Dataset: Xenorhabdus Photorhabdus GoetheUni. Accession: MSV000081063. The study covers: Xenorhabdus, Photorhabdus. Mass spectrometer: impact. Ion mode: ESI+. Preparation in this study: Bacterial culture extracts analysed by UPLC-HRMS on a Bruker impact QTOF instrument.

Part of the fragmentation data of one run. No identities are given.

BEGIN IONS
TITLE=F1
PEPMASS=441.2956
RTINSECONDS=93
116.068 3
133.059 7
147.075 5
157.084 4
158.966 2
169.133 2
173.128 5
185.078 5
185.163 2
213.087 5
226.948 2
230.113 19
231.116 4
244.128 16
269.132 2
315.157 7
316.159 2
441.296 100
END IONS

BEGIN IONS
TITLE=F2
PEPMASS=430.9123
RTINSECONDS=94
110.070 22
127.146 11
129.100 21
130.047 17
132.096 11
147.076 14
149.023 100
150.029 16
157.106 12
185.024 13
227.102 11
240.136 11
244.129 69
261.122 31
286.135 10
311.170 12
333.020 14
362.048 12
END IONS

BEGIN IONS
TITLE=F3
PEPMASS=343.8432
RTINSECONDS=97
110.070 15
115.085 4
120.080 5
129.101 10
147.113 10
217.134 6
240.128 14
244.166 16
267.265 3
283.105 4
284.142 4
285.278 25
286.282 5
288.151 10
322.848 11
323.141 3
341.306 5
343.845 100
END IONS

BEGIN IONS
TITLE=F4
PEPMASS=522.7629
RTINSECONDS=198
110.068 37
129.101 69
130.048 25
131.117 74
148.059 42
185.091 30
187.108 23
203.101 27
217.118 39
225.125 35
235.092 53
240.133 35
242.151 39
244.128 38
314.133 26
314.170 45
332.145 100
391.722 28
END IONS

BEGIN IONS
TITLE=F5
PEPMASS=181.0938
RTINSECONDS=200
97.075 5
97.967 7
98.058 20
112.110 6
113.032 5
114.090 4
115.053 3
118.942 3
125.070 100
126.071 7
126.967 4
128.059 3
130.062 3
140.104 2
148.086 3
153.062 3
153.100 16
181.097 98
END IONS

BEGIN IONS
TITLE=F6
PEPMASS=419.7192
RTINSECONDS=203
102.054 4
104.051 5
110.069 12
113.105 4
116.068 4
120.080 6
127.146 4
129.100 22
136.075 25
141.061 4
147.077 4
149.022 100
150.026 9
155.117 5
157.098 5
244.140 7
244.166 4
247.118 4
END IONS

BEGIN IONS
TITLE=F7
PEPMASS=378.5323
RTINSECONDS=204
102.053 38
110.070 41
120.079 30
129.102 75
136.075 35
143.115 44
181.098 39
195.077 30
217.132 38
229.101 27
233.126 31
244.165 100
261.123 63
328.171 26
341.682 53
373.680 29
375.192 36
376.184 30
END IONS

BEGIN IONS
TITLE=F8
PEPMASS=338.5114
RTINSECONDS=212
104.051 11
110.070 54
129.101 24
130.085 13
143.117 19
147.112 27
217.133 13
226.128 29
226.154 13
240.126 24
244.129 21
244.166 100
245.130 11
245.169 11
266.160 10
274.153 16
298.155 11
312.152 17
END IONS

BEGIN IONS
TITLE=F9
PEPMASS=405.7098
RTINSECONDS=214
110.070 6
119.047 7
120.079 6
129.101 15
136.074 100
137.078 11
147.043 12
147.075 20
181.097 10
227.103 7
240.134 7
244.129 56
245.131 8
292.129 8
338.848 5
391.198 7
397.199 6
405.711 29
END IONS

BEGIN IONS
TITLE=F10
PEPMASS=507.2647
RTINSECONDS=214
110.070 15
129.101 5
147.112 3
226.155 3
244.166 16
245.170 2
266.162 3
298.155 1
312.154 2
371.692 2
395.202 2
420.219 1
434.213 1
438.736 1
439.237 1
488.287 1
498.260 1
507.266 100
END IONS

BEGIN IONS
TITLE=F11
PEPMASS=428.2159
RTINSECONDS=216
183.149 7
211.143 8
217.118 36
269.107 13
296.160 11
302.145 10
314.171 25
314.831 14
324.656 8
338.845 16
356.180 8
366.172 9
380.171 65
380.673 23
397.164 7
422.213 100
422.883 18
428.219 13
END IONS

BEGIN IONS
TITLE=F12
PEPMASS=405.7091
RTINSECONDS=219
101.069 7
110.070 14
119.047 9
120.080 12
129.101 23
136.074 100
137.078 8
147.043 12
147.075 12
181.097 11
227.101 7
244.129 49
244.165 6
245.130 12
292.127 10
391.197 6
403.221 6
405.711 34
END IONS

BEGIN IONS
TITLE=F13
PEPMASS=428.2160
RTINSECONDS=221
217.118 28
269.106 10
296.161 8
302.145 5
314.171 19
314.832 5
323.829 7
324.656 6
356.180 11
366.175 6
380.172 36
380.673 13
381.173 4
397.165 4
422.214 100
422.881 26
423.215 8
428.218 12
END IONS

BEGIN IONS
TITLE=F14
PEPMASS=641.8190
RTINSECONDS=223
217.119 35
244.127 9
269.105 15
314.170 96
315.174 23
316.178 5
366.175 6
380.174 10
380.671 10
397.167 14
485.238 19
485.743 8
533.767 8
534.267 10
573.315 10
638.425 5
639.344 5
641.822 100
END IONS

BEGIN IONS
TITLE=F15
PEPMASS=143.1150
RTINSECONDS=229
97.965 15
98.057 12
98.070 17
98.951 20
100.931 16
101.948 17
102.045 11
112.086 19
112.990 20
115.053 100
116.062 16
117.056 27
118.061 21
118.938 20
127.053 20
128.048 22
129.043 25
135.091 14
END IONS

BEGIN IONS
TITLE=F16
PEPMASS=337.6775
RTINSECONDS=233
110.070 3
120.080 3
129.102 3
130.049 12
136.075 6
143.117 82
144.120 5
147.075 25
169.097 3
171.113 17
227.103 12
233.128 23
234.131 3
244.129 100
245.132 11
261.123 13
262.126 3
268.165 4
END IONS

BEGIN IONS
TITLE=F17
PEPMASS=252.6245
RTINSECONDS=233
95.058 6
95.085 5
103.053 10
107.049 4
108.054 4
110.070 24
112.085 4
116.068 5
120.079 100
129.100 23
130.085 8
144.078 5
147.112 11
156.077 6
166.061 7
179.127 5
183.150 8
244.164 5
END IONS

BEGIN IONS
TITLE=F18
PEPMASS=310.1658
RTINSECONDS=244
101.105 5
104.051 83
105.054 4
115.085 3
120.079 16
129.101 18
130.049 4
130.085 13
147.112 27
199.115 4
217.133 24
226.155 13
244.165 100
245.128 11
245.150 7
245.168 11
251.121 7
279.116 4
END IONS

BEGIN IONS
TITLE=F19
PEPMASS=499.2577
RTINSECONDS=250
129.101 10
211.144 14
217.118 45
218.120 7
244.129 21
244.166 8
296.158 6
314.171 100
315.173 17
328.681 13
342.677 7
390.753 14
391.202 9
391.255 7
474.211 24
475.213 6
490.252 13
490.757 9
END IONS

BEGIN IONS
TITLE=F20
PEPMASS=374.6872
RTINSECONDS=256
102.053 9
104.051 11
120.079 5
129.101 11
130.085 6
147.112 19
167.081 67
168.085 6
185.092 33
215.084 11
217.133 23
226.154 11
233.095 31
243.080 6
244.165 100
245.128 10
245.149 12
245.167 12
END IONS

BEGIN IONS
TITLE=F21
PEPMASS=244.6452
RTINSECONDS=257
98.058 32
110.069 98
111.074 26
112.085 16
115.085 21
120.080 100
129.100 41
136.086 16
154.072 55
158.061 23
158.962 19
170.100 24
171.063 16
178.137 17
223.084 19
223.154 24
241.094 20
241.125 19
END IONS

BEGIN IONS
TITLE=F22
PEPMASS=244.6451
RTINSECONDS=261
98.058 11
103.053 5
105.069 2
120.079 88
121.083 10
125.069 3
126.077 2
131.047 4
148.074 8
153.064 7
154.072 100
155.076 9
172.112 15
173.114 2
217.133 29
218.137 4
END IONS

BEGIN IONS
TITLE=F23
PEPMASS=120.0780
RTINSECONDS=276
95.048 6
96.049 10
102.046 12
102.934 2
103.021 2
103.052 100
104.058 9
105.043 19
117.056 5
117.067 7
118.062 3
120.079 17
END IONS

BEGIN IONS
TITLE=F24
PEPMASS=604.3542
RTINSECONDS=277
200.139 23
213.123 38
215.139 87
217.118 24
229.154 39
244.129 30
245.114 77
296.197 26
314.170 42
356.228 23
395.266 21
489.235 42
490.792 66
491.293 28
553.333 100
554.336 42
601.314 37
604.358 49
END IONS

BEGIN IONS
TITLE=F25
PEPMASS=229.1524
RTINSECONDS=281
100.929 15
103.053 11
105.067 13
110.070 100
116.068 47
116.105 11
120.081 15
121.082 11
122.004 12
125.070 25
126.052 11
144.919 11
155.093 14
173.071 17
181.096 27
181.953 11
201.099 11
223.155 22
END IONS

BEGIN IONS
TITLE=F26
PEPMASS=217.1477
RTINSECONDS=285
98.057 22
110.070 100
111.073 18
117.044 15
119.049 13
128.983 13
129.024 13
129.066 14
130.064 13
141.113 18
145.076 21
177.063 16
178.133 19
185.076 18
185.112 15
194.165 16
197.066 14
214.160 13
END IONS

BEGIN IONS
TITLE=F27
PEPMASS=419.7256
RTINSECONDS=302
116.069 3
133.059 5
149.023 2
155.081 13
183.149 11
213.087 12
217.133 13
230.113 100
231.116 10
240.170 4
245.128 9
252.134 9
337.223 25
338.226 5
365.218 25
366.221 5
399.202 10
400.206 2
END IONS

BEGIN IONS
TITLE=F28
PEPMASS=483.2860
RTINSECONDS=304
183.149 8
211.144 12
215.139 100
216.142 10
302.151 2
308.197 5
316.186 8
367.216 3
376.221 4
409.242 3
415.742 2
417.740 6
418.241 3
421.280 3
424.747 2
474.282 10
474.781 4
483.288 5
END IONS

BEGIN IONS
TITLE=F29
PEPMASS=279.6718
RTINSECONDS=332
95.084 41
107.083 29
110.070 100
111.076 21
115.054 19
162.060 21
169.096 30
178.131 23
193.104 23
198.086 16
200.125 17
201.044 28
203.085 50
220.085 19
221.091 20
223.152 34
235.114 17
251.149 37
END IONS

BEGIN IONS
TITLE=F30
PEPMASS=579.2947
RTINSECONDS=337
116.069 6
136.074 5
212.104 9
215.138 4
229.154 100
230.114 20
230.158 10
245.113 7
263.139 7
288.119 10
309.146 5
326.206 6
337.224 5
440.250 13
570.783 17
571.283 9
577.750 4
579.296 18
END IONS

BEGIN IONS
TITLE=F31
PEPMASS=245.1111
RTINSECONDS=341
98.057 45
112.025 19
120.079 100
121.084 44
129.066 21
130.063 48
131.058 18
132.977 17
137.081 24
137.129 23
144.079 35
154.074 88
172.113 32
181.102 20
189.137 33
197.104 27
217.133 21
242.246 19
END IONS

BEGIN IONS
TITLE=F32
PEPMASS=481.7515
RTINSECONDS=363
116.069 6
120.079 100
121.083 9
130.064 22
143.117 10
171.113 14
217.133 10
223.108 54
224.111 5
227.102 12
230.113 28
245.128 9
268.165 6
326.171 18
337.223 6
365.218 6
370.704 5
471.224 11
END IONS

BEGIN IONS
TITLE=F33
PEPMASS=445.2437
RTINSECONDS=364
116.069 26
136.075 87
137.078 9
155.079 14
217.133 24
229.155 100
230.158 9
235.144 79
236.147 13
245.128 40
263.139 34
286.177 17
314.179 8
360.191 10
383.229 63
384.232 12
399.204 27
441.298 12
END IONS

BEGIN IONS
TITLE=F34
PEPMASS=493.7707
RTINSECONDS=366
116.069 100
120.079 5
136.074 14
155.081 5
183.149 5
211.142 5
217.133 8
229.154 15
235.144 18
240.171 6
245.128 9
263.138 16
337.223 16
360.192 9
365.219 14
383.230 5
399.203 9
480.279 10
END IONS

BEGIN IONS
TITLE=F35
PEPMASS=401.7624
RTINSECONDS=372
110.070 24
116.070 43
136.074 5
166.061 6
183.148 9
211.145 8
223.155 8
229.154 100
230.158 12
234.123 4
249.098 6
251.151 40
252.152 4
336.215 7
362.182 18
364.234 34
365.237 6
376.199 18
END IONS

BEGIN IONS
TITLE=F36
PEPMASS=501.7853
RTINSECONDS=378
136.074 28
155.081 8
185.164 51
213.160 47
217.133 16
229.154 100
230.157 12
244.128 7
245.128 19
261.124 7
286.176 17
376.223 16
383.229 71
384.231 12
399.203 17
408.191 10
473.277 9
501.787 20
END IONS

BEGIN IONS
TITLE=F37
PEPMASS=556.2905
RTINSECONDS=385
116.070 58
171.149 32
183.148 21
215.140 26
229.155 99
230.113 24
236.138 38
244.129 100
245.124 23
264.134 20
326.206 31
360.193 18
442.272 29
459.263 26
459.766 20
552.249 25
553.839 28
554.344 38
END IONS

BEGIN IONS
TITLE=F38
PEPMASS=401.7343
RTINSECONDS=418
119.085 32
120.079 28
123.090 19
134.094 25
136.075 22
214.124 53
217.135 22
229.153 96
230.162 26
231.151 23
267.238 23
273.171 59
285.172 66
313.166 44
314.171 18
330.193 100
331.197 27
345.078 20
END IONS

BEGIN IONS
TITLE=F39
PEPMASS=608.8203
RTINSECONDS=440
133.059 8
183.149 9
188.143 25
213.086 6
217.134 8
229.152 7
230.113 100
231.116 14
245.128 9
252.134 6
263.137 7
337.225 11
351.207 47
352.207 6
360.189 10
365.217 10
379.201 33
399.203 7
END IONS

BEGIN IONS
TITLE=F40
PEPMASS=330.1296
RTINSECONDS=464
105.067 9
113.060 5
141.111 8
156.082 7
171.120 6
179.066 13
222.073 20
226.085 5
227.069 9
228.864 5
244.094 70
245.098 10
246.098 5
270.074 37
271.077 6
287.078 5
288.085 11
330.130 100
END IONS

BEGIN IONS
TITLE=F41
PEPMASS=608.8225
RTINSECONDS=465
102.067 9
124.080 6
133.060 5
133.085 22
147.098 6
188.143 23
213.087 11
230.114 100
231.114 7
252.137 5
337.222 7
338.226 5
351.206 35
352.210 6
365.218 8
379.200 21
399.203 6
581.339 5
END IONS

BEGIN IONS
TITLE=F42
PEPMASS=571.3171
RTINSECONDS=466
101.069 9
102.066 5
124.079 4
129.089 5
133.084 14
146.093 6
155.097 5
177.111 7
188.143 4
190.120 4
235.153 4
245.113 100
246.117 12
287.211 7
315.207 8
342.180 8
427.268 4
455.263 13
END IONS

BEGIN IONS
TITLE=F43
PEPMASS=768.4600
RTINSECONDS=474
133.086 6
147.075 6
188.144 52
189.146 10
202.159 7
244.129 100
245.133 12
301.227 88
302.229 16
329.222 77
330.225 22
426.274 14
440.252 46
441.252 15
497.347 8
525.344 67
526.344 30
768.465 26
END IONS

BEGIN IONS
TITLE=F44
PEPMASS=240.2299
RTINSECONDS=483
95.047 27
95.083 74
105.068 94
106.074 29
109.100 19
120.080 20
122.094 30
141.968 33
157.079 16
158.894 22
159.051 17
161.917 18
165.902 19
177.912 22
183.177 16
222.100 19
238.131 21
240.233 100
END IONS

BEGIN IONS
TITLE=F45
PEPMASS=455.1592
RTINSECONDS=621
95.084 3
98.983 7
107.083 7
108.088 3
119.084 65
120.087 20
124.014 3
135.079 11
142.025 3
155.009 8
198.054 3
282.279 14
313.273 100
314.277 23
315.278 4
371.165 9
372.167 3
455.159 80
END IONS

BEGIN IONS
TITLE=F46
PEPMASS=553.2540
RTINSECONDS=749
107.084 1
111.043 1
119.084 42
120.087 14
121.092 1
129.054 1
133.063 6
134.067 1
135.078 2
263.129 4
264.132 3
398.204 1
419.183 3
420.184 1
532.276 2
533.281 1
553.256 100
END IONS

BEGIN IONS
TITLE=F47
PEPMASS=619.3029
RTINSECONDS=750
96.993 1
119.084 19
120.087 7
133.064 2
173.026 1
205.103 2
225.096 1
226.950 1
265.961 1
288.920 1
311.300 2
313.176 1
416.256 2
437.188 1
553.256 6
601.293 4
603.304 2
619.306 100
END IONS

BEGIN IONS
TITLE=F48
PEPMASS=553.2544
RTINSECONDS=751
107.966 1
119.084 36
120.088 15
129.052 2
133.064 6
134.067 2
135.076 1
171.119 1
226.951 2
243.094 1
263.127 4
264.131 5
398.207 1
419.181 2
420.193 1
532.276 3
533.285 1
553.256 100
END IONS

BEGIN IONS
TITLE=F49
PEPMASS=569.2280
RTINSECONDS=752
99.079 9
130.968 9
133.085 23
158.962 35
199.091 9
224.063 10
226.950 42
239.227 8
294.935 8
301.211 27
353.268 17
371.228 20
421.139 12
447.157 9
477.168 17
479.174 11
553.829 11
569.229 100
END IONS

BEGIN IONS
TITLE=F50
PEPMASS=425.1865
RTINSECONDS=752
95.084 10
109.099 15
120.091 11
133.084 35
156.957 7
173.172 7
177.111 16
191.180 8
226.062 8
239.149 10
301.211 11
324.165 7
352.240 7
353.265 100
354.269 58
355.271 15
422.367 10
422.439 10
END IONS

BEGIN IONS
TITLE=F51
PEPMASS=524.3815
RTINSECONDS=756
95.085 11
109.099 9
239.237 41
240.129 14
241.021 11
241.127 11
313.274 49
314.279 8
327.201 12
359.244 100
359.746 33
360.246 32
360.744 23
387.201 10
405.212 11
461.240 10
479.251 18
481.246 9
END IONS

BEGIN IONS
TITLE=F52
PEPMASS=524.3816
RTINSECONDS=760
107.965 100
129.987 26
133.083 21
141.113 37
194.117 19
197.975 54
239.236 37
240.127 34
301.209 19
313.276 28
327.201 65
328.206 31
353.265 49
359.244 92
359.746 21
360.243 28
360.738 19
388.846 25
END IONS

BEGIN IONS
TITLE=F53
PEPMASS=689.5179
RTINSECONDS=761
223.063 28
224.064 19
226.951 100
265.962 31
288.919 27
295.114 33
297.083 27
353.265 41
354.273 57
355.071 35
355.272 45
362.925 32
371.102 24
541.316 27
619.523 36
621.526 20
685.451 22
686.430 17
END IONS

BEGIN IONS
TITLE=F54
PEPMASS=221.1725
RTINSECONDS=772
95.083 60
96.935 58
97.064 28
97.940 27
105.070 25
107.083 34
114.948 100
117.067 28
119.084 37
121.098 48
131.084 72
132.961 31
135.114 44
137.962 53
138.967 42
145.102 37
155.973 47
173.131 57
END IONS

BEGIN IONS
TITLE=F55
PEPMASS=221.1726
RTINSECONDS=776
96.936 100
97.943 15
103.052 30
105.039 15
107.083 21
114.946 18
121.099 20
121.979 11
124.943 13
126.962 16
131.083 14
133.963 12
137.963 50
139.949 11
141.933 41
159.943 28
165.055 11
182.153 14
END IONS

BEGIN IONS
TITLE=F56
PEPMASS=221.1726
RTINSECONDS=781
95.083 15
96.936 100
103.052 14
105.032 18
107.084 17
110.968 21
114.951 18
121.065 15
132.958 29
135.097 17
137.963 45
138.966 16
141.934 19
147.121 15
155.974 15
160.972 18
165.973 16
181.088 20
END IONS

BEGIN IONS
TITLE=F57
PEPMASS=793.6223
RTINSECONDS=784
150.088 5
164.106 4
178.121 7
192.136 3
206.151 8
220.168 10
221.175 100
222.180 14
248.163 3
249.169 3
250.177 72
251.182 8
266.172 24
267.175 4
294.168 5
362.303 9
408.307 12
409.313 3
END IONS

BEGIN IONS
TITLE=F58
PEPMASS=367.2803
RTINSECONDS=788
105.071 25
107.964 21
109.099 28
112.025 19
129.985 21
132.104 27
139.041 18
144.954 21
157.090 20
160.962 19
184.890 51
184.982 19
192.185 27
210.877 19
231.056 19
235.994 18
364.196 18
367.281 100
END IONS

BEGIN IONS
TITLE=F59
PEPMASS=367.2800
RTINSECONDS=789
98.105 23
101.068 27
107.965 35
110.974 29
127.073 22
133.083 38
158.961 35
165.034 24
167.014 23
177.113 23
179.181 32
184.887 46
198.990 27
226.056 32
252.876 46
253.132 27
283.280 30
367.281 100
END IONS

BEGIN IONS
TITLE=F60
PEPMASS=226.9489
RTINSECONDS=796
96.936 100
97.936 26
112.943 21
113.939 22
114.949 25
115.085 17
116.971 25
117.979 20
120.050 15
126.953 23
127.974 17
128.927 18
137.962 40
141.930 17
142.936 16
144.982 20
155.974 41
195.867 20
END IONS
